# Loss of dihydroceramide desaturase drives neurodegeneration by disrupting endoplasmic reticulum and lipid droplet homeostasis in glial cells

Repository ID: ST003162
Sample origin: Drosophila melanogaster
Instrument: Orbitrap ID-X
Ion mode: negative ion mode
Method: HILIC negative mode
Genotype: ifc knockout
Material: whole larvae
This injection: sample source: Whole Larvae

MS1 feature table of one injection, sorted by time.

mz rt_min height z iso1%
202.100 6.78 6.0e4 - -
71.014 6.78 5.7e4 - -
386.119 6.78 5.3e4 - -
148.040 6.78 2.8e4 - -
93.001 6.78 2.7e4 - -
732.716 6.78 2.0e4 - -
201.658 6.78 1.9e4 - -
686.234 6.79 8.3e4 - -
202.068 6.79 1.6e5 - -
173.489 6.79 1.3e5 - -
341.085 6.79 3.7e4 - -
743.247 6.80 1.9e5 1 35
202.065 6.80 1.1e5 - -
202.091 6.80 1.1e5 - -
75.916 6.80 9.6e4 - -
403.135 6.80 6.9e4 - -
75.914 6.80 6.5e4 - -
85.277 6.80 5.7e4 - -
754.741 6.80 4.3e4 - -
76.026 6.80 4.0e4 - -
112.986 6.80 3.5e4 - -
202.499 6.80 2.9e4 - -
202.502 6.80 2.5e4 - -
76.027 6.80 2.4e4 - -
76.026 6.80 2.3e4 - -
201.658 6.80 1.6e4 - -
387.114 6.81 1.6e5 1 23
377.085 6.81 1.5e5 1 17
885.287 6.81 9.1e4 2 76
201.991 6.81 6.9e4 - -
143.108 6.81 3.3e4 - -
119.034 6.81 1.9e4 - -
755.241 6.81 1.9e4 - -
205.035 6.81 1.8e4 - -
85.278 6.82 7.4e4 - -
76.970 6.82 6.5e4 - -
965.264 6.82 3.2e4 - -
142.016 6.82 2.6e4 - -
675.176 6.83 1.3e5 1 25
202.089 6.83 1.1e5 - -
753.737 6.83 1.1e5 - -
719.203 6.83 4.0e4 - -
580.106 6.83 2.3e4 - -
904.278 6.83 2.2e4 - -
201.658 6.83 1.9e4 - -
379.082 6.84 6.0e4 - -
141.015 6.84 4.9e4 - -
91.584 6.84 2.4e4 - -
747.235 6.84 2.4e4 - -
201.071 6.84 5.3e4 - -
404.105 6.84 4.9e4 - -
623.146 6.84 3.7e4 - -
827.253 6.84 2.4e4 - -
71.014 6.84 2.1e4 - -
129.019 6.84 1.7e4 - -
75.915 6.85 1.5e5 - -
754.239 6.85 7.5e4 - -
885.287 6.86 7.0e4 - -
341.121 6.86 1.5e5 - -
430.156 6.86 1.8e4 - -
903.276 6.87 4.9e4 - -
281.031 6.87 4.0e4 - -
157.123 6.87 2.2e4 - -
136.943 6.87 1.9e4 - -
89.024 6.88 1.2e5 - -
179.056 6.88 1.1e5 - -
180.067 6.88 9.1e4 - -
201.071 6.88 5.1e4 - -
111.020 6.88 2.6e4 - -
202.146 6.88 2.4e4 - -
125.024 6.88 1.8e4 - -
74.991 6.88 1.7e4 - -
155.002 6.88 1.5e4 - -
91.022 6.89 1.1e5 - -
99.020 6.89 7.5e4 - -
112.052 6.89 7.1e4 - -
83.025 6.89 6.0e4 - -
133.017 6.89 3.0e4 - -
322.045 6.89 2.9e4 - -
91.584 6.89 2.0e4 - -
127.051 6.89 1.5e4 - -
113.024 6.89 1.3e4 - -
91.585 6.89 1.3e4 - -
115.004 6.89 1.5e5 - -
925.300 6.89 1.1e5 - -
202.103 6.89 3.2e4 - -
171.006 6.89 1.9e4 - -
125.899 6.89 1.7e4 - -
687.238 6.89 1.2e4 - -
221.067 6.89 1.2e4 - -
202.048 6.90 3.3e4 - -
279.233 6.90 1.7e4 - -
503.162 6.90 1.4e4 - -
96.971 6.90 1.3e4 - -
341.099 6.91 1.4e5 1 19
622.220 6.91 3.2e4 - -
118.051 6.91 3.8e4 - -
504.110 6.91 1.4e4 - -
753.738 6.92 2.5e4 - -
976.684 6.92 2.4e4 - -
606.075 6.92 1.6e4 - -
101.024 6.93 2.8e4 - -
89.024 6.94 1.0e5 - -
825.251 6.94 5.7e4 - -
147.030 6.94 4.6e4 - -
225.186 6.94 4.0e4 - -
133.017 6.94 2.0e4 - -
281.107 6.94 1.5e4 - -
976.352 6.94 2.5e4 - -
976.464 6.94 2.0e4 - -
745.229 6.94 1.5e4 - -
99.020 6.95 7.5e4 - -
878.614 6.95 1.9e4 - -
976.797 6.95 1.5e4 - -
130.931 6.95 1.3e4 - -
146.046 6.95 1.3e4 - -
202.047 6.95 1.2e4 - -
280.104 6.96 1.4e5 - -
91.022 6.96 1.2e5 - -
130.087 6.96 9.7e4 - -
363.090 6.96 5.4e4 - -
141.021 6.96 3.5e4 - -
90.010 6.96 3.3e4 - -
123.009 6.96 1.2e4 - -
94.982 6.96 1.2e4 - -
114.936 6.97 1.4e4 - -
123.902 6.97 3.6e4 - -
178.072 6.97 1.5e4 - -
133.018 6.98 1.3e4 - -
189.052 6.99 1.8e4 - -
128.035 7.00 1.9e5 - -
89.024 7.00 1.1e5 - -
768.137 7.00 5.1e4 1 30
83.025 7.00 4.4e4 - -
212.507 7.00 2.1e4 - -
824.248 7.00 2.1e4 - -
145.062 7.00 1.8e4 - -
198.018 7.02 1.2e4 - -
428.027 7.02 1.2e4 - -
768.140 7.03 6.0e4 1 25
686.050 7.03 1.6e4 - -
168.991 7.03 1.2e4 - -
76.970 7.04 4.3e4 - -
97.041 7.04 3.9e4 - -
945.653 7.04 1.6e4 - -
128.035 7.05 1.8e5 - -
134.047 7.05 6.0e4 - -
421.075 7.05 5.7e4 1 14
346.055 7.05 5.2e4 - -
519.053 7.05 4.4e4 1 11
769.141 7.05 2.5e4 - -
261.038 7.05 2.4e4 - -
943.256 7.05 2.1e4 - -
290.968 7.05 1.9e4 - -
686.053 7.05 1.7e4 - -
400.041 7.05 1.3e4 - -
245.093 7.05 1.3e4 - -
201.992 7.05 1.2e4 - -
601.140 7.06 1.6e5 1 20
341.128 7.07 1.2e4 - -
115.004 7.08 3.8e4 - -
96.977 7.08 1.4e4 - -
223.046 7.08 1.2e4 - -
119.025 7.09 3.3e4 - -
684.231 7.09 2.8e4 - -
101.024 7.09 2.5e4 - -
99.020 7.10 7.2e4 - -
99.020 7.12 6.8e4 - -
93.001 7.12 2.7e4 - -
130.087 7.13 8.2e4 - -
83.025 7.13 5.0e4 - -
141.021 7.13 3.2e4 - -
129.019 7.13 2.6e4 - -
845.279 7.14 1.7e4 1 33
404.104 7.14 1.3e4 - -
301.152 7.14 1.2e4 - -
112.052 7.14 6.4e4 - -
166.054 7.14 2.5e4 - -
157.052 7.14 1.9e4 - -
504.164 7.14 1.5e4 - -
631.149 7.14 1.4e4 - -
116.035 7.15 2.8e4 - -
96.977 7.15 1.6e4 - -
91.022 7.16 1.3e5 - -
90.010 7.16 3.1e4 - -
147.030 7.17 3.7e4 - -
116.072 7.17 3.7e4 - -
91.030 7.17 3.4e4 - -
123.902 7.17 2.8e4 - -
683.228 7.17 2.2e4 - -
116.929 7.17 1.9e4 - -
145.062 7.17 1.9e4 - -
101.024 7.18 3.3e4 1 6
98.025 7.18 3.3e4 - -
631.150 7.18 1.8e4 1 27
114.056 7.19 1.2e5 - -
116.072 7.19 3.5e4 - -
202.071 7.19 1.5e4 - -
519.052 7.20 6.5e4 1 13
601.139 7.20 6.3e4 - -
